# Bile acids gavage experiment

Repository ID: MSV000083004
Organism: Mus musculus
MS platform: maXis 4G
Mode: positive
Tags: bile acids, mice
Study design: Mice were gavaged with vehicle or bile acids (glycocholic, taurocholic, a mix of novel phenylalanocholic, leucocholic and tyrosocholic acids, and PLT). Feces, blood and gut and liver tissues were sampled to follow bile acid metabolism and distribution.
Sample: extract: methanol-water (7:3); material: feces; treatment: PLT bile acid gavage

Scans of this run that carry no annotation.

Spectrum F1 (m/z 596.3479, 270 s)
344.1700 / 100; 345.1747 / 43; 343.1634 / 41; 470.2620 / 28; 469.2517 / 14; 594.3347 / 13; 468.2460 / 12; 593.3329 / 11; 346.1780 / 8; 471.2642 / 7; 596.3486 / 6; 285.1581 / 3; 180.1033 / 1; 301.1545 / 1.

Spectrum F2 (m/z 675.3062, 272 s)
383.1240 / 100; 180.1027 / 93; 384.1297 / 17; 470.2654 / 15; 120.0830 / 12; 136.0803 / 7; 263.1446 / 6; 471.2610 / 6; 384.0966 / 6; 304.1715 / 6; 520.1614 / 6; 429.2585 / 6; 471.2296 / 5; 187.1225 / 5.

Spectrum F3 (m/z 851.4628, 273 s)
413.2747 / 100; 851.4678 / 37; 720.3740 / 30; 169.0980 / 28; 282.1791 / 25; 808.0011 / 24; 414.2753 / 16; 411.2027 / 14; 439.1958 / 14; 323.0873 / 13; 573.3085 / 12; 141.1058 / 12; 229.1540 / 11; 587.2322 / 11.

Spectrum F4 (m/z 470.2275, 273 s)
345.1432 / 100; 346.1484 / 29; 180.0997 / 13; 105.0715 / 11; 93.0731 / 10; 188.1515 / 9; 311.1730 / 9; 173.1360 / 9; 230.1799 / 8; 261.1187 / 8; 267.1144 / 8; 163.1120 / 8; 293.2186 / 7; 138.0923 / 7.

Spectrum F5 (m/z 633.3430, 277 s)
264.1214 / 100; 377.2000 / 36; 233.1619 / 20; 187.1451 / 17; 265.1258 / 17; 86.1038 / 13; 405.1978 / 12; 130.0659 / 10; 202.0775 / 10; 378.2003 / 9; 146.0590 / 8; 183.1431 / 8; 267.1718 / 7; 173.1267 / 7.

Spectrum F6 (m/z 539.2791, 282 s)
148.0059 / 100; 502.2559 / 26; 413.2707 / 25; 395.2581 / 25; 484.2493 / 25; 120.0873 / 16; 233.1308 / 14; 130.0530 / 14; 119.0889 / 12; 177.0551 / 12; 209.1268 / 11; 157.0998 / 11; 379.2485 / 11; 180.1068 / 11.

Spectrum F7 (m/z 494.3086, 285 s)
180.1031 / 100; 204.0654 / 63; 312.1941 / 62; 330.2066 / 36; 369.1418 / 30; 376.2078 / 23; 190.0497 / 23; 166.0889 / 20; 412.2808 / 20; 313.1806 / 20; 245.1501 / 19; 199.1086 / 19; 134.0643 / 15; 331.2083 / 15.

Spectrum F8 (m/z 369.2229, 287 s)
107.0893 / 100; 105.0748 / 89; 157.0973 / 85; 159.1216 / 85; 216.1994 / 83; 141.1060 / 71; 198.1899 / 62; 144.0868 / 62; 369.2174 / 62; 184.2114 / 58; 208.0910 / 56; 133.1031 / 54; 221.1528 / 53; 168.0920 / 51.

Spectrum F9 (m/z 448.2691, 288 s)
151.0785 / 100; 448.2721 / 15; 145.1028 / 10; 151.1151 / 8; 110.0745 / 7; 142.1271 / 7; 193.1229 / 7; 194.1151 / 6; 259.1166 / 6; 209.1543 / 6; 293.2118 / 6; 412.2352 / 6; 144.1102 / 6; 123.0817 / 6.

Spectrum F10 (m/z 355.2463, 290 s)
200.2016 / 100; 202.2167 / 75; 184.2059 / 36; 201.2049 / 7; 97.1040 / 7; 133.1043 / 7; 198.1856 / 6; 183.1144 / 5; 203.2187 / 4; 185.1334 / 4; 107.0537 / 4; 121.1069 / 3; 159.1221 / 3; 105.0763 / 3.

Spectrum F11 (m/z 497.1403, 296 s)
331.0775 / 100; 332.0785 / 17; 315.0482 / 15; 105.0749 / 9; 135.1161 / 8; 149.1290 / 6; 316.0491 / 6; 120.0820 / 6; 181.1078 / 6; 201.1231 / 5; 256.1723 / 5; 295.2287 / 5; 270.0495 / 5; 109.1063 / 5.

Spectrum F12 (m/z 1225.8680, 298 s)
817.5804 / 100; 818.5843 / 53; 373.2724 / 31; 391.2819 / 28; 409.2924 / 15; 819.5861 / 14; 355.2619 / 9; 374.2764 / 8; 392.2854 / 7; 410.2963 / 4; 356.2649 / 3; 820.5916 / 2; 799.5693 / 1; 407.2718 / 1.

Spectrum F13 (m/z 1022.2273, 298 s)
373.2726 / 100; 391.2823 / 61; 817.5828 / 48; 355.2619 / 34; 818.5834 / 28; 374.2760 / 27; 409.2937 / 22; 392.2860 / 16; 356.2662 / 9; 819.5885 / 8; 410.2966 / 6; 375.2801 / 4; 393.2859 / 2; 820.5964 / 2.

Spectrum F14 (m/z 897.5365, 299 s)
373.2726 / 100; 355.2628 / 86; 374.2748 / 23; 356.2669 / 17; 391.2802 / 5; 357.2721 / 5; 375.2841 / 4; 389.2626 / 4; 355.2113 / 4; 371.2583 / 3; 337.2543 / 3; 392.2978 / 2; 469.2301 / 2; 195.1420 / 2.

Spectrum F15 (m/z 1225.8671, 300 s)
817.5805 / 100; 818.5846 / 52; 373.2724 / 50; 391.2820 / 40; 409.2945 / 17; 819.5845 / 16; 374.2747 / 13; 355.2630 / 12; 392.2868 / 9; 410.2964 / 6; 799.5771 / 4; 407.2769 / 4; 356.2624 / 3; 375.2834 / 3.

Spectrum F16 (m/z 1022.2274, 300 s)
373.2719 / 100; 391.2836 / 48; 817.5808 / 41; 355.2623 / 41; 818.5909 / 21; 374.2759 / 20; 356.2677 / 17; 409.2999 / 17; 375.2814 / 14; 392.2879 / 13; 613.2719 / 10; 395.2816 / 8; 375.2363 / 7; 393.3002 / 7.

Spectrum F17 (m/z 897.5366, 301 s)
373.2720 / 100; 355.2632 / 82; 374.2774 / 33; 356.2647 / 16; 391.2776 / 12; 371.2581 / 11; 395.2860 / 10; 337.2523 / 8; 262.1411 / 6; 375.2683 / 5; 487.3167 / 5; 357.2691 / 5; 489.3240 / 5; 471.2290 / 4.

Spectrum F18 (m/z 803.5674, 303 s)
341.2457 / 100; 359.2565 / 68; 395.2896 / 47; 373.2720 / 31; 377.2740 / 29; 355.2635 / 27; 342.2482 / 25; 374.2735 / 14; 360.2544 / 12; 323.2372 / 12; 393.0878 / 11; 295.2254 / 11; 394.2217 / 10; 356.2696 / 9.

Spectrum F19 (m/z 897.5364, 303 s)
373.2712 / 100; 355.2607 / 70; 374.2756 / 40; 356.2664 / 22; 391.2772 / 9; 337.2467 / 9; 177.0546 / 9; 357.2641 / 8; 371.2511 / 8; 431.2691 / 7; 437.3186 / 5; 395.2895 / 5; 210.0871 / 4; 372.2637 / 4.

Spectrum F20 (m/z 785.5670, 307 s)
379.2931 / 100; 361.2834 / 46; 380.2957 / 17; 362.2846 / 10; 344.2634 / 5; 365.3161 / 2; 177.0572 / 2; 379.2305 / 2; 363.2860 / 2; 373.2677 / 2; 290.2076 / 1; 273.1847 / 1; 291.2120 / 1; 121.1062 / 1.

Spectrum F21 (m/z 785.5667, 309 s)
379.2920 / 100; 361.2832 / 60; 380.2987 / 24; 362.2870 / 8; 277.2102 / 6; 177.0581 / 6; 355.2615 / 4; 110.0716 / 4; 200.1423 / 4; 344.2633 / 4; 361.2307 / 3; 375.0806 / 3; 379.2201 / 3; 365.3152 / 3.

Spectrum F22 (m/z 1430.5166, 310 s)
817.5784 / 100; 818.5858 / 49; 819.5844 / 13; 391.2824 / 11; 392.2828 / 3; 373.2738 / 3; 1226.8732 / 2; 1225.8696 / 2; 820.5862 / 2; 815.5707 / 2; 817.4620 / 1; 355.2642 / 1; 819.4971 / 1; 799.5605 / 1.

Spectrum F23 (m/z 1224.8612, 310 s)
817.5803 / 100; 818.5845 / 48; 391.2825 / 44; 373.2711 / 30; 819.5923 / 12; 374.2735 / 11; 392.2863 / 10; 355.2610 / 7; 799.5723 / 5; 815.5616 / 3; 816.5654 / 3; 820.5892 / 3; 800.5759 / 2; 393.2898 / 2.

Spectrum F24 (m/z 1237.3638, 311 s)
426.3186 / 100; 391.2820 / 66; 817.5805 / 57; 818.5877 / 42; 839.5645 / 39; 840.5612 / 37; 431.2774 / 32; 373.2692 / 30; 427.3248 / 21; 392.2859 / 14; 374.2775 / 12; 815.5724 / 12; 841.5613 / 10; 424.3197 / 10.

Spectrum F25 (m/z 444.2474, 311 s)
138.0922 / 100; 207.1490 / 29; 251.1727 / 24; 122.0663 / 22; 103.0580 / 11; 118.0907 / 11; 353.2419 / 11; 247.1299 / 11; 140.1079 / 10; 279.1792 / 10; 228.0421 / 9; 173.0932 / 9; 161.1328 / 9; 396.2274 / 7.

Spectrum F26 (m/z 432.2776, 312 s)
147.1186 / 100; 159.1199 / 88; 199.1505 / 65; 355.2672 / 62; 135.1200 / 51; 432.2750 / 51; 173.1321 / 50; 131.0869 / 39; 161.1374 / 36; 163.1150 / 36; 337.2540 / 35; 119.0878 / 33; 175.1067 / 32; 171.1145 / 31.

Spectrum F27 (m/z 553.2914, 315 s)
553.2939 / 100; 85.0342 / 55; 144.1077 / 40; 122.0306 / 35; 331.1913 / 30; 130.0891 / 30; 187.1500 / 27; 145.1041 / 22; 201.1642 / 20; 131.0923 / 20; 274.1100 / 18; 105.0743 / 17; 93.0732 / 17; 135.1197 / 16.

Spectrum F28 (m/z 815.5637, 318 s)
355.2609 / 100; 373.2714 / 74; 371.2569 / 66; 353.2469 / 66; 389.2684 / 60; 407.2758 / 27; 390.2655 / 27; 356.2654 / 22; 391.2825 / 19; 335.2345 / 18; 374.2756 / 18; 354.2570 / 15; 372.2619 / 14; 337.2489 / 14.

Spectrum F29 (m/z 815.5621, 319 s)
353.2464 / 100; 355.2621 / 88; 373.2711 / 88; 371.2568 / 85; 389.2651 / 57; 354.2459 / 37; 335.2354 / 34; 372.2594 / 30; 356.2661 / 24; 390.2683 / 21; 374.2722 / 20; 343.2600 / 20; 391.2777 / 18; 407.2722 / 16.

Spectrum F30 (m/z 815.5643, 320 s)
355.2642 / 100; 373.2721 / 98; 353.2499 / 49; 371.2564 / 34; 389.2679 / 34; 356.2642 / 30; 391.2828 / 29; 337.2527 / 17; 335.2309 / 16; 354.2455 / 13; 390.2704 / 12; 343.2613 / 12; 372.2598 / 11; 374.2841 / 11.

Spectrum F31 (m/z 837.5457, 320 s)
431.2737 / 100; 429.2611 / 68; 373.2666 / 31; 430.2645 / 30; 432.2819 / 27; 374.2762 / 14; 407.2776 / 12; 258.1070 / 11; 391.2870 / 9; 434.2286 / 9; 355.2577 / 9; 147.1195 / 9; 166.0906 / 8; 390.2597 / 8.

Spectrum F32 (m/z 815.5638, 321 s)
373.2650 / 100; 355.2581 / 64; 407.2687 / 29; 374.2762 / 26; 371.2509 / 24; 353.2454 / 23; 389.2553 / 20; 356.2616 / 18; 391.2795 / 11; 390.2635 / 10; 372.2567 / 7; 354.2371 / 6; 407.2212 / 6; 326.2560 / 5.

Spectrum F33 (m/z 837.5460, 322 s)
429.2583 / 100; 431.2769 / 52; 430.2599 / 32; 373.2745 / 23; 355.2605 / 13; 432.2781 / 10; 374.2717 / 9; 356.2676 / 7; 427.3183 / 5; 426.3202 / 5; 429.1901 / 5; 449.2898 / 5; 390.2735 / 4; 391.2747 / 4.

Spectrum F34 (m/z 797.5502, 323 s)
355.2592 / 100; 373.2746 / 44; 389.2701 / 33; 353.2430 / 20; 356.2640 / 19; 390.2704 / 18; 374.2739 / 16; 371.2584 / 15; 337.2499 / 11; 357.2730 / 6; 381.3060 / 6; 195.1370 / 5; 343.2614 / 5; 373.2267 / 5.

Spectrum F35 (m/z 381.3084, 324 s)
151.0770 / 100; 346.2740 / 92; 163.0765 / 62; 275.1995 / 60; 135.0825 / 59; 363.2968 / 37; 131.0883 / 34; 247.2084 / 28; 149.0979 / 27; 147.0828 / 26; 177.0933 / 23; 347.2770 / 21; 175.1179 / 21; 123.0858 / 20.

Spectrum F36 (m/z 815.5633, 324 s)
355.2615 / 100; 373.2717 / 62; 389.2656 / 28; 356.2658 / 21; 374.2751 / 14; 371.2561 / 11; 353.2460 / 10; 390.2706 / 9; 337.2524 / 6; 391.2789 / 6; 357.2676 / 4; 159.1184 / 3; 392.2843 / 3; 335.2381 / 3.

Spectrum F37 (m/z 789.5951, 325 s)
381.3106 / 100; 363.2979 / 74; 382.3119 / 53; 383.2351 / 39; 364.2982 / 34; 177.0540 / 21; 301.2102 / 18; 355.2595 / 17; 383.1992 / 16; 382.2223 / 12; 293.2076 / 9; 280.2287 / 9; 383.3065 / 8; 373.2801 / 8.

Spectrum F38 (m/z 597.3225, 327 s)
238.0845 / 100; 462.2670 / 41; 323.1738 / 40; 210.0887 / 29; 180.1030 / 28; 337.2530 / 24; 239.0874 / 23; 256.0995 / 20; 335.2395 / 17; 351.1670 / 16; 190.0487 / 14; 324.1712 / 14; 213.1643 / 14; 211.1018 / 13.

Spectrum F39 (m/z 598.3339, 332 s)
162.0563 / 100; 208.0607 / 76; 337.2516 / 62; 462.2652 / 57; 190.0509 / 52; 146.0628 / 44; 319.2439 / 20; 463.2664 / 19; 209.1335 / 18; 126.0219 / 18; 135.1175 / 17; 147.1128 / 17; 181.1083 / 16; 213.1627 / 15.

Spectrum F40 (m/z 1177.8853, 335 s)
357.2773 / 100; 358.2793 / 25; 375.2884 / 15; 359.2791 / 5; 785.5892 / 5; 787.6087 / 2; 376.2878 / 2; 301.2126 / 1; 275.2032 / 1; 222.1557 / 1; 393.2989 / 1; 339.2696 / 1; 532.2686 / 1; 786.6036 / 1.

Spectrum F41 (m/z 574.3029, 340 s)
494.3468 / 100; 333.2421 / 51; 123.0493 / 31; 495.3523 / 29; 85.0340 / 22; 334.2464 / 20; 435.2750 / 13; 305.2425 / 7; 453.3098 / 5; 117.0802 / 5; 84.0531 / 5; 249.1821 / 4; 144.1039 / 4; 121.0805 / 4.

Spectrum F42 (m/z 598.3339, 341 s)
180.1024 / 100; 162.0564 / 67; 208.0610 / 59; 190.0512 / 29; 181.1053 / 19; 303.1676 / 19; 337.2512 / 8; 163.0591 / 8; 462.2669 / 8; 304.1717 / 7; 305.1785 / 7; 209.0651 / 7; 126.0262 / 5; 463.2723 / 5.

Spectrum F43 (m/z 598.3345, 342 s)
180.1024 / 100; 162.0572 / 71; 208.0614 / 44; 190.0510 / 29; 181.1065 / 17; 462.2687 / 17; 337.2501 / 13; 303.1667 / 11; 227.1410 / 11; 146.0644 / 7; 126.0241 / 7; 319.2417 / 6; 213.1595 / 6; 463.2668 / 5.

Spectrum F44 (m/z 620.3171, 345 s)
230.0401 / 100; 540.0031 / 76; 148.0031 / 32; 395.2501 / 27; 455.9815 / 26; 558.0169 / 24; 503.2600 / 24; 475.9944 / 23; 415.9865 / 18; 484.2449 / 18; 618.3372 / 16; 331.9524 / 14; 520.2742 / 13; 485.2582 / 13.

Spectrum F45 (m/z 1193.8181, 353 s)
413.2641 / 100; 803.5431 / 44; 414.2681 / 33; 804.5469 / 28; 805.5579 / 7; 391.2815 / 6; 415.2739 / 4; 431.2755 / 4; 414.2294 / 3; 408.3070 / 3; 805.4264 / 2; 803.4591 / 2; 409.3011 / 2; 536.1682 / 2.

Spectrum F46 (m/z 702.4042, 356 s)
184.0746 / 100; 333.1791 / 48; 334.1815 / 13; 185.0779 / 7; 315.1765 / 4; 287.1773 / 4; 336.2252 / 4; 362.2682 / 3; 472.2297 / 3; 215.1428 / 3; 293.2076 / 3; 587.3206 / 3; 288.1817 / 3; 464.2997 / 3.

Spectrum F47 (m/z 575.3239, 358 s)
271.1792 / 100; 299.1747 / 49; 319.1826 / 23; 229.1537 / 14; 272.1857 / 14; 172.1178 / 12; 158.0995 / 11; 347.1733 / 10; 206.0964 / 9; 320.1864 / 7; 300.1788 / 6; 575.3156 / 6; 124.1137 / 6; 573.3228 / 5.

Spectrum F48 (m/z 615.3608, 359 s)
208.0605 / 100; 190.0503 / 40; 162.0564 / 39; 355.2614 / 29; 462.2656 / 23; 337.2498 / 12; 209.0649 / 11; 463.2660 / 10; 356.2668 / 6; 480.2851 / 4; 148.0070 / 4; 227.1453 / 3; 502.2555 / 3; 245.1524 / 3.

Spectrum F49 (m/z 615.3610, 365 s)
208.0607 / 100; 462.2648 / 61; 190.0499 / 49; 162.0570 / 43; 355.2613 / 39; 337.2494 / 25; 463.2692 / 22; 502.2603 / 12; 338.2555 / 10; 480.2744 / 10; 209.0654 / 10; 319.2387 / 9; 395.2570 / 9; 356.2624 / 8.

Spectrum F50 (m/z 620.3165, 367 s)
230.0433 / 100; 539.9998 / 81; 148.0068 / 79; 395.2514 / 71; 484.2513 / 67; 520.2712 / 60; 502.2581 / 51; 558.0144 / 43; 393.9715 / 43; 620.3147 / 41; 477.9859 / 31; 351.9565 / 30; 413.2586 / 30; 396.2872 / 23.

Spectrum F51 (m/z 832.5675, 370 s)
440.2747 / 100; 299.2575 / 77; 441.2792 / 22; 422.2656 / 22; 437.1913 / 15; 300.2592 / 14; 423.2696 / 6; 379.2214 / 5; 216.0642 / 5; 268.2612 / 5; 438.3510 / 4; 438.1950 / 4; 442.2842 / 4; 301.2605 / 3.

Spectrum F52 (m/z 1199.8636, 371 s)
807.5744 / 100; 415.2805 / 96; 808.5781 / 52; 416.2838 / 23; 433.2912 / 16; 809.5805 / 14; 410.3254 / 7; 786.5952 / 5; 434.2942 / 5; 785.5941 / 4; 411.3286 / 4; 417.2867 / 3; 357.2777 / 3; 787.6000 / 3.

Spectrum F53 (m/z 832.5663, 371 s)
440.2746 / 100; 299.2572 / 86; 422.2659 / 28; 441.2793 / 23; 300.2599 / 10; 437.1922 / 8; 216.0623 / 7; 438.3565 / 7; 379.2202 / 6; 268.2642 / 6; 442.2847 / 5; 423.2688 / 5; 438.1933 / 3; 439.3557 / 2.

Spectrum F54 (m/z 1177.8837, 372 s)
785.5898 / 100; 357.2765 / 86; 786.5937 / 81; 375.2869 / 58; 358.2800 / 32; 787.5966 / 24; 767.5790 / 17; 376.2903 / 16; 768.5822 / 10; 393.2977 / 9; 359.2832 / 4; 339.2668 / 4; 788.5999 / 3; 769.5858 / 3.

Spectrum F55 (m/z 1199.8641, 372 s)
807.5735 / 100; 415.2798 / 92; 808.5779 / 53; 416.2839 / 25; 433.2903 / 15; 809.5807 / 14; 410.3260 / 6; 786.5941 / 5; 434.2930 / 4; 785.5933 / 4; 411.3269 / 3; 417.2867 / 3; 357.2778 / 3; 787.5978 / 2.

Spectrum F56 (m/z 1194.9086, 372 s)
415.2800 / 100; 807.5738 / 85; 410.3247 / 66; 785.5922 / 51; 357.2777 / 29; 786.5953 / 27; 411.3285 / 20; 433.2920 / 18; 375.2884 / 15; 808.5776 / 8; 787.6033 / 7; 416.2838 / 7; 358.2808 / 7; 376.2902 / 6.

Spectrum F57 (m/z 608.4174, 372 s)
357.2757 / 100; 358.2829 / 21; 449.2675 / 15; 608.4170 / 9; 339.2680 / 9; 215.1829 / 9; 467.2547 / 8; 243.2083 / 8; 133.0865 / 7; 433.2516 / 7; 261.1753 / 6; 431.2363 / 6; 249.1845 / 6; 425.4156 / 6.

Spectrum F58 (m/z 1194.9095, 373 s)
413.2642 / 100; 415.2800 / 92; 807.5734 / 69; 410.3242 / 53; 408.3102 / 38; 785.5900 / 34; 357.2776 / 22; 414.2666 / 20; 433.2894 / 19; 786.5923 / 17; 805.5602 / 16; 411.3283 / 15; 416.2833 / 11; 808.5787 / 11.

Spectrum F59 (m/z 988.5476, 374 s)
498.2864 / 100; 462.2634 / 59; 480.2724 / 41; 499.2852 / 35; 208.0605 / 25; 463.2653 / 14; 464.2619 / 12; 516.2919 / 11; 596.2482 / 10; 337.2665 / 10; 481.2785 / 9; 500.2816 / 9; 209.0658 / 8; 355.2623 / 7.

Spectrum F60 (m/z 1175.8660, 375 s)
357.2764 / 100; 785.5900 / 67; 783.5756 / 62; 375.2868 / 46; 784.5786 / 33; 786.5925 / 31; 358.2797 / 24; 373.2714 / 21; 376.2906 / 11; 765.5639 / 8; 787.5960 / 8; 374.2748 / 7; 767.5786 / 7; 355.2592 / 5.

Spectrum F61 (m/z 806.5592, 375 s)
413.2643 / 100; 414.2675 / 33; 415.2758 / 12; 357.2774 / 3; 416.2812 / 2; 433.2910 / 1; 358.2788 / 1.

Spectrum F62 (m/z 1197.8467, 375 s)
413.2641 / 100; 414.2677 / 28; 415.2786 / 18; 807.5724 / 12; 805.5563 / 10; 806.5571 / 6; 408.3104 / 6; 808.5773 / 6; 419.1823 / 6; 410.3194 / 4; 397.1972 / 4; 416.2816 / 4; 809.4539 / 3; 409.3102 / 3.

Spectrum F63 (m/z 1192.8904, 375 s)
413.2649 / 100; 408.3097 / 67; 409.3120 / 20; 414.2682 / 17; 410.3241 / 13; 805.5591 / 8; 785.5884 / 7; 397.1996 / 6; 357.2790 / 6; 415.2805 / 5; 807.5807 / 4; 803.5424 / 4; 411.3268 / 4; 315.2285 / 3.

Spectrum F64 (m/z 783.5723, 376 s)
357.2760 / 100; 355.2606 / 43; 373.2705 / 31; 358.2792 / 22; 356.2643 / 11; 337.2501 / 11; 393.2572 / 11; 339.2654 / 9; 374.2747 / 8; 375.2854 / 6; 338.2542 / 3; 359.2832 / 3; 293.2459 / 3; 394.2623 / 2.

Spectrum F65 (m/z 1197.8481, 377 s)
413.2644 / 100; 415.2805 / 39; 414.2673 / 26; 807.5710 / 23; 808.5787 / 11; 805.5577 / 10; 416.2835 / 8; 419.1834 / 8; 806.5574 / 6; 433.2941 / 6; 408.3112 / 6; 397.1996 / 4; 315.2271 / 4; 809.4633 / 3.

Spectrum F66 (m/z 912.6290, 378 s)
184.0753 / 100; 520.3367 / 87; 521.3441 / 22; 185.0762 / 8; 357.2740 / 6; 522.3381 / 5; 542.3173 / 4; 355.2585 / 3; 186.0781 / 3; 184.0462 / 3; 525.2846 / 3; 522.2823 / 2; 132.1085 / 2; 519.3413 / 2.

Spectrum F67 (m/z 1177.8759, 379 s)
357.2773 / 100; 785.5959 / 50; 375.2909 / 44; 192.0689 / 26; 786.5912 / 21; 358.2871 / 16; 393.2556 / 15; 582.3438 / 14; 293.2501 / 13; 397.1977 / 11; 419.1896 / 10; 783.5964 / 9; 355.2587 / 9; 784.5872 / 8.

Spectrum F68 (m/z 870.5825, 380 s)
478.2887 / 100; 337.2729 / 94; 460.2818 / 49; 479.2964 / 34; 338.2747 / 30; 306.2761 / 19; 263.2332 / 14; 480.2978 / 13; 393.2524 / 10; 497.3217 / 8; 216.0664 / 8; 339.2843 / 8; 500.2755 / 7; 481.2840 / 7.

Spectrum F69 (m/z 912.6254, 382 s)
520.3383 / 100; 521.3408 / 29; 542.3204 / 22; 184.0751 / 9; 104.1110 / 7; 543.3211 / 6; 522.3447 / 6; 483.2446 / 3; 502.3271 / 2; 544.3210 / 1.

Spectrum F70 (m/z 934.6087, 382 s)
542.3182 / 100; 543.3229 / 34; 483.2437 / 14; 104.1109 / 11; 544.3270 / 5; 520.3357 / 4; 484.2505 / 3.

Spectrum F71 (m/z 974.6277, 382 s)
192.0660 / 100; 542.3204 / 35; 520.3416 / 16; 355.2625 / 13; 543.3299 / 12; 564.3248 / 9; 193.0695 / 9; 521.3384 / 9; 582.3380 / 7; 604.3201 / 7; 104.1096 / 6; 356.2640 / 6; 565.3379 / 5; 605.3152 / 4.

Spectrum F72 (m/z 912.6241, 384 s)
520.3383 / 100; 542.3199 / 30; 521.3409 / 28; 104.1113 / 14; 184.0746 / 11; 543.3237 / 8; 483.2468 / 7; 522.3442 / 5; 502.3279 / 4; 484.2478 / 2; 544.3254 / 1.

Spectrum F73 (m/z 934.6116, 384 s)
542.3190 / 100; 543.3219 / 31; 483.2463 / 11; 104.1096 / 10; 544.3280 / 7; 520.3328 / 4; 484.2460 / 3; 521.3365 / 2; 184.0694 / 1; 542.2044 / 1; 105.1176 / 1.

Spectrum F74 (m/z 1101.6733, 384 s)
520.3376 / 100; 521.3369 / 24; 542.3196 / 18; 522.3488 / 6; 104.1092 / 5; 543.3246 / 5; 253.1258 / 4; 391.2889 / 3; 484.2416 / 3; 682.3477 / 3; 184.0694 / 3; 262.1893 / 3.

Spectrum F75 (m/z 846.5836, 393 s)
454.2893 / 100; 313.2731 / 55; 455.2995 / 20; 436.2812 / 18; 807.9833 / 14; 314.2760 / 14; 437.1889 / 13; 413.2679 / 9; 277.2164 / 9; 453.2069 / 9; 341.1559 / 8; 149.1323 / 7; 260.1339 / 7; 558.3596 / 7.

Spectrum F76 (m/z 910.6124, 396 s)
518.3195 / 100; 519.3229 / 26; 104.1105 / 21; 459.2483 / 15; 520.3290 / 8; 518.2372 / 4; 357.2741 / 4; 460.2623 / 4; 496.3406 / 3; 668.4552 / 2; 184.0823 / 2; 429.2167 / 2; 542.3220 / 2; 198.1368 / 2.

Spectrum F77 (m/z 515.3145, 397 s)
459.2471 / 100; 104.1107 / 37; 146.9828 / 12; 313.2724 / 7; 460.2476 / 7; 86.1003 / 5; 205.1219 / 3; 513.3117 / 2; 123.1214 / 2; 101.0673 / 2; 149.1387 / 2; 451.2869 / 2; 462.2639 / 2; 177.0489 / 2.

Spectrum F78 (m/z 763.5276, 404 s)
393.2592 / 100; 184.0746 / 85; 391.2444 / 22; 392.2569 / 15; 186.0779 / 14; 394.2670 / 12; 98.9907 / 11; 522.3431 / 10; 237.1479 / 9; 165.1318 / 8; 126.0641 / 8; 369.1297 / 8; 375.1844 / 8; 511.2321 / 7.

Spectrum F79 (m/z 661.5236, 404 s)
279.2305 / 100; 261.2206 / 25; 297.2411 / 22; 280.2329 / 14; 329.2632 / 7; 109.1056 / 6; 163.1144 / 6; 161.1319 / 6; 95.0904 / 6; 165.1266 / 6; 209.1540 / 5; 243.2070 / 4; 179.1472 / 4; 181.1529 / 4.

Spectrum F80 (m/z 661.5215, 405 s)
279.2305 / 100; 297.2431 / 38; 280.2334 / 31; 261.2205 / 30; 243.2096 / 15; 329.2669 / 12; 311.2581 / 10; 109.1060 / 8; 161.1346 / 6; 179.1449 / 6; 123.1247 / 6; 137.1342 / 6; 151.1125 / 5; 155.1097 / 5.

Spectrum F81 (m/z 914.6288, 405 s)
544.3334 / 100; 522.3510 / 67; 104.1113 / 24; 545.3333 / 23; 485.2629 / 19; 523.3629 / 17; 184.0744 / 12; 486.2686 / 4; 481.3465 / 3; 546.3379 / 3; 522.2706 / 3; 394.2572 / 3; 524.3680 / 3; 266.1682 / 2.

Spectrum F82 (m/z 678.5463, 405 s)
279.2331 / 100; 297.2406 / 43; 280.2347 / 21; 243.2115 / 19; 329.2681 / 15; 261.2203 / 14; 123.1196 / 12; 298.2534 / 11; 351.2482 / 11; 352.2528 / 9; 393.2647 / 8; 173.1325 / 8; 161.1349 / 7; 109.1014 / 7.

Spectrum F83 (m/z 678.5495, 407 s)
279.2308 / 100; 297.2393 / 46; 280.2368 / 21; 261.2221 / 18; 393.2600 / 18; 243.2088 / 15; 298.2449 / 15; 95.0911 / 15; 123.1195 / 13; 159.1186 / 13; 109.1082 / 12; 351.2542 / 9; 262.2217 / 8; 237.1871 / 8.

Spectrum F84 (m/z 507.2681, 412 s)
184.0745 / 100; 104.1103 / 35; 195.0052 / 22; 140.0686 / 15; 313.2868 / 11; 313.2692 / 10; 176.9920 / 9; 125.0032 / 9; 365.3069 / 9; 149.1018 / 9; 86.1038 / 7; 109.0693 / 7; 349.2508 / 6; 371.2627 / 6.

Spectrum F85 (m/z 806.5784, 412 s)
184.0748 / 100; 806.5696 / 13; 295.2178 / 11; 104.1062 / 10; 185.0773 / 8; 283.9973 / 7; 393.2421 / 7; 89.0662 / 7; 243.2284 / 7; 743.4705 / 7; 507.2542 / 6; 111.1243 / 6; 98.0793 / 6; 299.1289 / 6.

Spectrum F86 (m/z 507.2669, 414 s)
184.0745 / 100; 104.1109 / 44; 125.0043 / 12; 176.9923 / 11; 240.0974 / 9; 313.2715 / 9; 327.2801 / 8; 86.1005 / 8; 195.0036 / 8; 181.0258 / 5; 492.3419 / 4; 507.2599 / 4; 95.0884 / 4; 173.0215 / 4.

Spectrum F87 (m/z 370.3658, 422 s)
370.3641 / 100; 186.2225 / 37; 230.2095 / 32; 97.0712 / 10; 111.0824 / 8; 133.1041 / 6; 270.1245 / 6; 278.2343 / 6; 123.1230 / 6; 153.1215 / 6; 174.9934 / 6; 228.1885 / 6; 171.1202 / 5; 94.0781 / 5.

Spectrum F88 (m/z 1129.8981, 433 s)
359.2926 / 100; 360.2964 / 25; 341.2822 / 10; 753.6014 / 4; 342.2839 / 3; 361.2968 / 3; 754.6045 / 2; 735.5911 / 2; 736.5914 / 2; 323.2723 / 2; 169.1254 / 1; 177.1638 / 1; 205.1971 / 1; 195.1380 / 1.

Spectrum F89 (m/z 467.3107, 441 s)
467.3070 / 100; 317.2458 / 38; 294.3153 / 24; 155.0099 / 14; 95.0925 / 9; 173.1317 / 7; 296.3233 / 7; 193.0748 / 7; 207.1078 / 6; 177.0443 / 6; 295.3233 / 6; 203.1854 / 6; 191.1125 / 5; 392.2917 / 5.

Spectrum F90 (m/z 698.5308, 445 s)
346.2690 / 100; 375.2495 / 25; 347.2718 / 19; 345.2351 / 11; 184.0751 / 10; 323.2557 / 8; 376.2548 / 6; 348.2740 / 4; 347.2177 / 3; 311.2547 / 1; 377.2644 / 1; 315.2351 / 1; 324.2637 / 1; 151.0770 / 1.

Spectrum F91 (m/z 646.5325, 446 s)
346.2697 / 100; 345.2350 / 59; 347.2714 / 16; 323.2517 / 4; 347.2154 / 4; 348.2802 / 4; 295.1131 / 3; 279.2270 / 3; 147.1042 / 2; 644.4162 / 2; 348.2447 / 2; 325.1483 / 2; 293.1310 / 2; 323.1357 / 1.
